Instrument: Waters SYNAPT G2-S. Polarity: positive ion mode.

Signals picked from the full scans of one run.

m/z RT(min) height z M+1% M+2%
171.148 17.33 2.8e2 - - -
300.991 17.33 2.8e2 - - -
245.982 17.33 2.5e2 - - -
161.040 17.33 2.5e2 - - -
427.052 17.33 2.4e2 - - -
354.940 17.33 2.2e2 - - -
413.264 17.33 2.1e2 - - -
371.015 17.33 2.1e2 - - -
550.625 17.35 4.3e2 - - -
438.912 17.35 2.8e2 - - -
258.969 17.35 2.1e2 - - -
107.009 17.35 1.6e2 - - -
409.001 17.35 1.4e2 - - -
526.009 17.37 4.3e2 - - -
341.987 17.37 3.9e2 - - -
230.139 17.37 2.9e2 - - -
542.983 17.37 2.9e2 - - -
562.970 17.37 2.3e2 - - -
424.976 17.37 2.2e2 - - -
469.014 17.37 2.0e2 - - -
564.948 17.37 1.9e2 - - -
762.217 17.37 1.8e2 - - -
370.013 17.37 1.7e2 - - -
270.031 17.37 1.7e2 - - -
482.944 17.37 1.7e2 - - -
172.942 17.37 1.6e2 - - -
834.235 17.38 4.6e2 - - -
578.953 17.38 3.8e2 - - -
541.985 17.38 3.2e2 - - -
781.144 17.38 2.9e2 1 43 -
526.004 17.38 2.7e2 - - -
199.180 17.38 2.2e2 - - -
423.983 17.38 1.6e2 - - -
625.955 17.38 1.5e2 - - -
585.353 17.38 1.5e2 - - -
506.976 17.38 1.5e2 - - -
184.000 17.40 4.6e2 - - -
833.244 17.40 4.0e2 - - -
282.999 17.40 4.0e2 - - -
622.985 17.40 3.7e2 - - -
551.630 17.40 2.9e2 - - -
536.162 17.40 2.5e2 - - -
437.205 17.40 2.1e2 - - -
314.954 17.40 1.7e2 - - -
300.974 17.40 1.6e2 - - -
101.020 17.42 3.4e2 - - -
136.940 17.42 3.2e2 - - -
346.310 17.42 2.7e2 - - -
376.929 17.42 2.7e2 - - -
141.005 17.42 2.4e2 - - -
799.244 17.42 1.8e2 - - -
688.196 17.42 1.5e2 - - -
483.993 17.42 1.4e2 - - -
199.977 17.44 3.4e2 - - -
226.179 17.44 2.8e2 - - -
386.990 17.44 2.6e2 - - -
451.023 17.44 2.2e2 - - -
351.095 17.44 1.7e2 - - -
402.968 17.44 1.7e2 - - -
326.379 17.45 3.2e2 - - -
705.129 17.45 2.7e2 1 70 -
563.976 17.45 2.5e2 - - -
504.978 17.45 2.0e2 - - -
279.097 17.45 1.9e2 - - -
339.966 17.45 1.7e2 - - -
402.958 17.45 1.7e2 - - -
624.988 17.45 1.6e2 - - -
124.087 17.47 4.0e2 - - -
421.964 17.47 3.3e2 - - -
518.943 17.47 2.1e2 - - -
780.136 17.47 2.0e2 - - -
217.103 17.47 1.9e2 - - -
640.931 17.47 1.7e2 - - -
376.356 17.47 1.4e2 - - -
184.998 17.50 4.0e2 - - -
439.172 17.50 3.6e2 - - -
389.013 17.50 3.3e2 - - -
482.982 17.50 2.1e2 - - -
551.632 17.50 2.0e2 - - -
557.965 17.50 2.0e2 - - -
528.004 17.50 1.9e2 - - -
372.942 17.50 1.7e2 - - -
654.938 17.50 1.5e2 - - -
470.021 17.50 1.4e2 - - -
300.023 17.52 4.6e2 - - -
243.988 17.52 4.5e2 - - -
422.976 17.52 3.9e2 - - -
294.928 17.52 3.3e2 - - -
438.939 17.52 2.9e2 - - -
779.155 17.52 2.7e2 - - -
166.052 17.52 2.1e2 - - -
732.139 17.52 2.1e2 - - -
354.280 17.52 2.1e2 - - -
203.063 17.52 1.9e2 - - -
359.240 17.52 1.9e2 - - -
498.934 17.52 1.7e2 - - -
682.997 17.52 1.7e2 - - -
213.112 17.52 1.5e2 - - -
406.991 17.53 2.9e2 - - -
369.027 17.53 2.5e2 - - -
622.991 17.53 2.2e2 - - -
233.074 17.53 2.0e2 - - -
468.020 17.53 1.6e2 - - -
437.941 17.53 1.5e2 - - -
443.030 17.55 2.3e2 - - -
342.989 17.55 2.3e2 - - -
326.012 17.55 2.2e2 - - -
376.216 17.55 2.2e2 - - -
354.939 17.55 2.0e2 - - -
283.999 17.55 1.5e2 - - -
325.010 17.57 4.0e2 - - -
140.988 17.57 3.2e2 - - -
288.039 17.57 2.9e2 - - -
100.979 17.57 2.8e2 - - -
284.996 17.57 2.4e2 - - -
407.005 17.57 1.8e2 - - -
107.009 17.57 1.7e2 - - -
486.991 17.57 1.5e2 - - -
423.969 17.57 1.4e2 - - -
466.996 17.58 4.5e2 - - -
541.986 17.58 3.5e2 - - -
368.027 17.58 3.5e2 - - -
229.010 17.58 2.0e2 - - -
572.941 17.58 1.4e2 - - -
400.978 17.60 4.2e2 - - -
356.966 17.60 3.5e2 - - -
407.000 17.60 2.9e2 - - -
264.988 17.60 2.4e2 - - -
500.954 17.60 2.1e2 - - -
103.017 17.60 1.5e2 - - -
143.019 17.62 4.6e2 - - -
327.007 17.62 3.9e2 - - -
116.985 17.62 3.8e2 - - -
502.954 17.62 3.1e2 - - -
780.149 17.62 3.0e2 - - -
406.983 17.62 2.9e2 - - -
520.954 17.62 2.6e2 - - -
430.242 17.62 2.6e2 - - -
129.102 17.62 2.0e2 - - -
512.929 17.62 1.8e2 - - -
440.955 17.62 1.8e2 - - -
537.163 17.62 1.6e2 - - -
119.018 17.62 1.6e2 - - -
438.918 17.62 1.5e2 - - -
442.958 17.62 1.4e2 - - -
482.971 17.64 4.4e2 - - -
422.961 17.64 3.9e2 - - -
438.954 17.64 3.8e2 - - -
100.024 17.64 3.4e2 - - -
259.999 17.64 3.0e2 - - -
562.972 17.64 2.9e2 - - -
564.970 17.64 2.7e2 - - -
326.008 17.64 2.5e2 - - -
279.952 17.64 2.5e2 - - -
450.025 17.64 2.3e2 - - -
145.036 17.64 2.0e2 - - -
551.626 17.64 1.9e2 - - -
169.134 17.64 1.5e2 - - -
831.675 17.64 1.5e2 - - -
244.982 17.65 4.1e2 - - -
288.044 17.65 2.4e2 - - -
563.974 17.65 2.1e2 - - -
706.131 17.65 1.7e2 - - -
416.934 17.65 1.7e2 - - -
570.592 17.65 1.5e2 - - -
481.976 17.67 4.5e2 - - -
834.244 17.67 4.2e2 - - -
638.964 17.67 3.5e2 - - -
156.965 17.67 3.2e2 - - -
800.250 17.67 2.2e2 - - -
167.048 17.67 2.0e2 - - -
344.979 17.67 1.7e2 - - -
443.028 17.67 1.5e2 - - -
280.097 17.67 1.5e2 - - -
274.975 17.69 3.3e2 - - -
166.052 17.69 2.7e2 - - -
497.954 17.69 2.7e2 - - -
782.146 17.69 1.7e2 - - -
483.999 17.69 1.6e2 - - -
181.169 17.69 1.6e2 - - -
845.693 17.69 1.5e2 - - -
340.963 17.69 1.5e2 - - -
282.013 17.70 2.2e2 - - -
482.944 17.70 2.0e2 - - -
779.145 17.72 3.9e2 - - -
360.952 17.72 2.9e2 - - -
469.020 17.72 2.2e2 - - -
580.947 17.72 1.7e2 - - -
351.098 17.72 1.6e2 - - -
258.962 17.74 3.7e2 - - -
280.951 17.74 2.9e2 - - -
124.037 17.74 1.9e2 - - -
342.985 17.77 3.6e2 - - -
527.007 17.77 3.4e2 - - -
698.975 17.77 2.6e2 - - -
612.187 17.77 2.4e2 - - -
376.932 17.77 2.2e2 - - -
442.998 17.77 1.9e2 - - -
226.024 17.77 1.7e2 - - -
423.984 17.77 1.4e2 - - -
212.237 17.78 3.2e2 - - -
327.009 17.78 3.0e2 - - -
482.979 17.78 1.8e2 - - -
558.958 17.78 1.6e2 - - -
580.931 17.78 1.5e2 - - -
437.936 17.78 1.5e2 - - -
141.005 17.80 2.6e2 - - -
482.952 17.80 2.1e2 - - -
357.967 17.80 1.7e2 - - -
596.902 17.80 1.7e2 - - -
594.927 17.80 1.6e2 - - -
296.954 17.80 1.4e2 - - -
245.016 17.82 3.3e2 - - -
171.147 17.82 2.8e2 - - -
682.992 17.82 2.0e2 - - -
344.983 17.82 2.0e2 - - -
310.011 17.82 1.9e2 - - -
416.930 17.84 2.4e2 - - -
622.994 17.84 2.2e2 - - -
580.920 17.84 1.5e2 - - -
779.153 17.85 2.7e2 - - -
294.930 17.85 2.6e2 - - -
100.980 17.85 2.2e2 - - -
438.911 17.85 2.1e2 - - -
335.340 17.85 1.9e2 - - -
564.977 17.85 1.7e2 - - -
640.956 17.85 1.4e2 - - -
624.956 17.87 3.0e2 - - -
345.073 17.87 1.8e2 - - -
399.247 17.87 1.5e2 - - -
405.992 17.89 3.1e2 - - -
241.271 17.89 3.0e2 - - -
354.941 17.89 2.5e2 - - -
551.629 17.89 2.1e2 - - -
200.988 17.89 1.9e2 - - -
324.993 17.89 1.8e2 - - -
438.930 17.89 1.7e2 - - -
500.946 17.89 1.5e2 - - -
255.979 17.89 1.5e2 - - -
422.984 17.90 3.0e2 - - -
415.954 17.90 2.8e2 - - -
781.151 17.90 2.1e2 - - -
504.977 17.90 1.9e2 - - -
143.995 17.90 1.7e2 - - -
611.183 17.92 4.4e2 - - -
300.989 17.92 3.6e2 - - -
484.965 17.92 2.1e2 - - -
203.063 17.92 2.1e2 - - -
484.999 17.92 2.0e2 - - -
233.078 17.92 1.9e2 - - -
145.035 17.92 1.5e2 - - -
732.133 17.92 1.5e2 - - -
452.920 17.94 2.9e2 - - -
303.014 17.94 2.2e2 - - -
625.310 17.94 2.1e2 - - -
439.167 17.94 1.9e2 - - -
314.955 17.94 1.8e2 - - -
758.209 17.96 4.6e2 - - -
639.962 17.96 1.9e2 - - -
547.002 17.96 1.8e2 - - -
422.965 17.96 1.7e2 - - -
295.197 17.96 1.7e2 - - -
358.958 17.96 1.6e2 - - -
542.984 17.97 3.8e2 - - -
354.287 17.97 2.2e2 - - -
139.123 17.97 2.1e2 - - -
359.238 17.97 2.1e2 - - -
280.948 17.97 2.0e2 - - -
393.298 17.97 1.8e2 - - -
263.979 17.97 1.6e2 - - -
285.012 17.99 4.9e2 - - -
274.974 17.99 3.6e2 - - -
406.961 17.99 2.5e2 - - -
557.965 17.99 2.3e2 - - -
175.132 17.99 2.1e2 - - -
518.938 17.99 1.9e2 - - -
199.180 17.99 1.8e2 - - -
801.246 17.99 1.7e2 - - -
422.962 18.01 2.4e2 - - -
751.217 18.01 2.4e2 - - -
688.201 18.01 1.8e2 - - -
281.050 18.01 1.5e2 - - -
422.974 18.04 3.1e2 - - -
686.187 18.04 2.9e2 - - -
389.016 18.04 2.8e2 - - -
298.977 18.04 2.8e2 - - -
502.969 18.04 2.2e2 - - -
443.027 18.04 2.1e2 - - -
226.026 18.04 2.1e2 - - -
173.078 18.04 2.0e2 - - -
342.979 18.04 1.4e2 - - -
201.009 18.05 3.0e2 - - -
187.126 18.05 2.2e2 - - -
835.247 18.05 2.1e2 - - -
226.971 18.05 1.8e2 - - -
562.972 18.07 2.7e2 - - -
580.931 18.07 2.4e2 - - -
182.014 18.07 2.3e2 - - -
440.957 18.07 2.1e2 - - -
450.022 18.07 2.1e2 - - -
625.954 18.07 1.9e2 - - -
654.939 18.07 1.8e2 - - -
165.113 18.07 1.7e2 - - -
341.994 18.09 2.2e2 - - -
156.966 18.09 2.2e2 - - -
422.935 18.09 2.1e2 - - -
529.002 18.09 1.8e2 - - -
103.075 18.09 1.8e2 - - -
483.999 18.09 1.6e2 - - -
146.164 18.09 1.5e2 - - -
280.978 18.10 4.2e2 - - -
416.932 18.10 2.9e2 - - -
402.969 18.10 2.2e2 - - -
834.245 18.12 3.6e2 - - -
285.009 18.12 2.1e2 - - -
782.148 18.12 1.8e2 - - -
526.994 18.12 1.7e2 - - -
482.996 18.12 1.6e2 - - -
368.016 18.14 3.3e2 - - -
562.981 18.14 3.1e2 - - -
280.967 18.14 2.3e2 - - -
371.015 18.14 1.5e2 - - -
481.974 18.16 3.3e2 - - -
210.993 18.16 2.1e2 - - -
306.309 18.16 2.0e2 - - -
282.998 18.16 1.9e2 - - -
101.950 18.16 1.9e2 - - -
715.155 18.16 1.8e2 - - -
376.357 18.16 1.5e2 - - -
279.279 18.16 1.4e2 - - -
217.104 18.17 1.9e2 - - -
504.977 18.17 1.8e2 - - -
409.269 18.17 1.7e2 - - -
424.976 18.17 1.7e2 - - -
547.001 18.17 1.5e2 - - -
711.214 18.19 2.7e2 - - -
731.140 18.19 1.8e2 - - -
613.183 18.19 1.6e2 - - -
436.942 18.21 4.5e2 - - -
243.989 18.21 3.4e2 - - -
388.392 18.21 3.3e2 - - -
149.023 18.21 3.0e2 - - -
354.940 18.21 2.5e2 - - -
303.017 18.21 2.4e2 - - -
342.959 18.21 2.3e2 - - -
288.040 18.21 2.1e2 - - -
166.054 18.21 2.0e2 - - -
129.102 18.21 1.7e2 - - -
705.127 18.21 1.5e2 - - -
467.996 18.21 1.4e2 - - -
258.961 18.22 3.9e2 - - -
316.996 18.22 2.3e2 - - -
389.013 18.22 2.0e2 - - -
385.994 18.26 2.4e2 - - -
454.936 18.26 2.4e2 - - -
612.188 18.26 2.4e2 - - -
259.997 18.26 2.1e2 - - -
280.096 18.26 1.8e2 - - -
525.007 18.28 4.3e2 - - -
240.002 18.28 4.2e2 - - -
835.235 18.28 3.3e2 - - -
610.188 18.28 2.6e2 - - -
344.981 18.28 2.6e2 - - -
314.952 18.28 1.7e2 - - -
422.977 18.28 1.5e2 - - -
271.166 18.28 1.4e2 - - -
171.149 18.30 3.1e2 - - -
358.963 18.30 2.7e2 - - -
624.954 18.30 2.0e2 - - -
482.978 18.32 2.8e2 - - -
498.922 18.32 2.6e2 - - -
572.940 18.32 2.4e2 - - -
482.996 18.32 1.9e2 - - -
143.995 18.32 1.6e2 - - -
537.166 18.32 1.5e2 - - -
269.034 18.32 1.5e2 - - -
196.943 18.34 1.4e2 - - -
288.043 18.36 3.2e2 - - -
226.025 18.36 3.1e2 - - -
546.997 18.36 2.1e2 - - -
124.037 18.36 1.5e2 - - -
245.015 18.37 3.4e2 - - -
354.283 18.37 2.9e2 - - -
422.941 18.37 2.2e2 - - -
406.986 18.37 2.2e2 - - -
418.942 18.37 1.9e2 - - -
306.305 18.39 3.8e2 - - -
449.018 18.39 3.4e2 - - -
482.972 18.39 2.7e2 - - -
281.049 18.39 2.0e2 - - -
401.973 18.39 1.5e2 - - -
758.232 18.41 3.4e2 - - -
562.974 18.41 3.0e2 - - -
800.240 18.41 2.6e2 - - -
536.161 18.41 2.4e2 - - -
439.170 18.41 2.2e2 - - -
181.168 18.41 2.0e2 - - -
527.012 18.41 1.7e2 - - -
129.102 18.41 1.5e2 - - -
654.940 18.41 1.4e2 - - -
